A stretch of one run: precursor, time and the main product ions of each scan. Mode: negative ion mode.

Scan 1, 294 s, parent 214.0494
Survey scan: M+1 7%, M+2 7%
(116.073,100%)|(59.016,4%)

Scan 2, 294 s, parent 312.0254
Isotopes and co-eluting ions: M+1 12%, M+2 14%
(116.071,100%)|(59.014,4%)

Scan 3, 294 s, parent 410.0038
(214.048,4%)|(116.071,100%)|
(59.014,6%)

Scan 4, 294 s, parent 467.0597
(271.108,8%)|(214.048,7%)|
(116.073,100%)

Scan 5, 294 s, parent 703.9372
(410.000,17%)|(352.943,7%)|
(312.022,18%)|(271.108,8%)|
(254.970,5%)|(214.050,100%)|
(156.992,41%)|(116.071,15%)|
(59.013,3%)

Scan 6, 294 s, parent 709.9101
(415.977,57%)|(413.976,55%)|
(410.006,21%)|(318.000,48%)|
(315.993,89%)|(312.029,31%)|
(220.018,19%)|(218.028,16%)|
(214.052,100%)|(156.992,36%)

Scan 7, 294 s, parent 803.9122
(509.977,28%)|(507.983,19%)|
(411.997,67%)|(410.006,64%)|
(352.937,25%)|(315.993,18%)|
(312.024,24%)|(216.053,32%)|
(214.046,100%)|(156.988,63%)

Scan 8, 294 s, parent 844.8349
(550.888,13%)|(452.918,50%)|
(450.914,52%)|(354.941,76%)|
(352.935,91%)|(256.969,14%)|
(254.970,23%)|(214.048,21%)|
(158.989,18%)|(156.990,100%)

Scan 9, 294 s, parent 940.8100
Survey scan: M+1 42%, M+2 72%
(744.856,6%)|(646.865,16%)|
(548.901,49%)|(547.917,5%)|
(452.921,5%)|(450.917,100%)|
(354.939,10%)|(352.940,73%)|
(254.970,25%)|(156.990,42%)

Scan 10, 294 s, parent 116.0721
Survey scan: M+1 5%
(68.051,100%)|(44.997,100%)

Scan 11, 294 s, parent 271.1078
(116.071,100%)

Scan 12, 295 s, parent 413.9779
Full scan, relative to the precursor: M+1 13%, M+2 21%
(218.021,100%)|(116.073,3%)

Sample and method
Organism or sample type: Homo sapiens
Acquired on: ABI Sciex 6600 TripleTOF
Run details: genotype: wild type; strain: PLC/PRF/5 (PLC) hepatocellular carcinoma cell line; material: Cultured cells; chromatography: HILIC; ACQUITY UPLC BEH Amide (100 x 2.1mm,1.7um)
Title: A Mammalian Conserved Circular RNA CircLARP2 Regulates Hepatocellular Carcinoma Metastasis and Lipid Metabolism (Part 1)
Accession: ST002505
